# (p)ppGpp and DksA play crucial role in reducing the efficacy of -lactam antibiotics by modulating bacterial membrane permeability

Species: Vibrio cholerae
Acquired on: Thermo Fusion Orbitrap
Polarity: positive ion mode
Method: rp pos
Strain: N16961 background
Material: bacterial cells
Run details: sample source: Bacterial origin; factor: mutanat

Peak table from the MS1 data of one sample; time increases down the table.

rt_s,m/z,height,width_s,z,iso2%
515,229.1433,5.1e3,18,-,-
515,267.1211,4.8e3,16,-,-
515,103.0065,4.7e3,12,-,-
517,175.0754,1.5e4,9,-,-
517,285.1912,1.5e4,332,-,-
517,251.1252,1.5e4,21,-,-
517,141.0909,1.1e4,25,-,-
517,103.9782,1.1e4,165,-,-
517,199.1327,8.0e3,34,-,-
517,143.9969,6.4e3,138,-,-
517,151.0053,5.5e3,43,-,-
519,191.9721,1.2e4,110,-,-
519,275.0890,9.3e3,18,-,-
519,183.1016,8.5e3,48,-,-
519,225.1483,7.8e3,21,-,-
519,235.1308,6.5e3,23,-,-
519,127.9794,6.5e3,43,-,-
519,464.1437,6.1e3,14,-,-
519,139.0503,5.2e3,16,-,-
520,195.1379,2.8e4,16,-,-
520,217.1199,1.9e4,11,-,-
520,195.0877,1.7e4,550,-,-
520,140.9525,1.2e4,181,-,-
520,269.2113,1.1e4,28,-,-
520,131.9615,9.8e3,78,-,-
520,225.1962,8.6e3,161,-,-
520,100.1122,6.8e3,227,-,-
520,159.0652,5.1e3,12,-,-
522,145.1224,3.1e4,9,-,-
522,219.0474,1.8e4,7,-,-
522,285.2425,9.7e3,126,-,-
522,117.9894,7.9e3,181,-,-
524,309.2272,1.8e4,7,-,-
524,331.2091,1.7e4,7,-,-
524,109.0649,1.3e4,23,-,-
524,123.0805,9.2e3,149,-,-
524,81.0172,6.9e3,67,-,-
524,394.3470,6.6e3,114,-,-
524,216.1288,6.6e3,30,-,-
524,320.2949,6.3e3,11,-,-
524,172.1414,5.1e3,21,-,-
526,203.1067,3.1e4,7,-,-
526,231.1592,1.1e4,12,-,-
526,221.1167,8.0e3,32,-,-
526,203.1278,7.0e3,14,-,-
526,175.1116,6.5e3,30,-,-
526,263.0890,6.0e3,16,-,-
526,189.0887,5.2e3,14,-,-
526,206.8206,4.4e3,18,-,-
527,225.1097,3.3e4,7,-,-
527,252.1806,2.9e4,5,-,-
527,207.1591,1.5e4,9,-,-
527,923.7116,1.2e4,11,-,-
527,931.7185,9.8e3,9,-,-
527,341.2664,8.3e3,57,-,-
527,923.4613,7.5e3,11,2,-
527,134.0380,6.6e3,23,-,-
527,355.2822,6.3e3,35,-,-
527,197.0784,6.3e3,25,-,-
527,161.9696,5.9e3,21,-,-
529,183.1372,1.8e4,18,-,-
529,151.0754,1.8e4,11,-,-
529,286.1650,1.6e4,7,-,-
529,205.1201,1.5e4,11,-,-
529,173.9848,9.3e3,87,-,-
529,277.2651,9.2e3,135,-,-
529,931.4676,7.3e3,9,-,-
529,225.2213,5.9e3,25,-,-
529,171.0628,5.5e3,19,-,-
529,153.0526,5.3e3,23,-,-
531,291.1202,1.6e4,11,-,-
531,175.9852,9.3e3,73,-,-
531,121.0165,9.1e3,50,-,-
531,221.1170,6.9e3,18,-,-
531,70.9806,6.7e3,92,-,-
531,167.0227,5.1e3,35,-,-
533,197.1173,3.1e4,7,-,-
533,236.0717,3.0e4,11,-,-
533,214.0896,2.7e4,7,-,-
533,155.1067,2.6e4,57,-,-
533,294.1701,2.3e4,9,-,-
533,177.0910,2.0e4,16,-,-
533,125.9863,1.4e4,179,-,-
533,181.1223,1.4e4,67,-,-
533,128.1071,5.6e3,18,-,-
535,290.2690,2.9e4,5,-,-
535,293.1357,2.2e4,11,-,-
535,177.0886,1.4e4,5,-,-
535,263.1253,1.0e4,46,-,-
535,563.1617,8.1e3,41,-,-
535,267.1592,6.2e3,11,-,-
536,205.1435,3.1e4,7,-,-
536,87.0442,2.1e4,9,-,-
536,120.0198,8.5e3,250,-,-
536,313.1987,7.1e3,110,-,-
536,137.0767,6.1e3,11,-,-
536,116.0530,5.0e3,9,-,-
536,250.2014,4.7e3,27,-,-
538,207.0992,3.3e4,7,-,-
538,214.1802,2.9e4,7,-,-
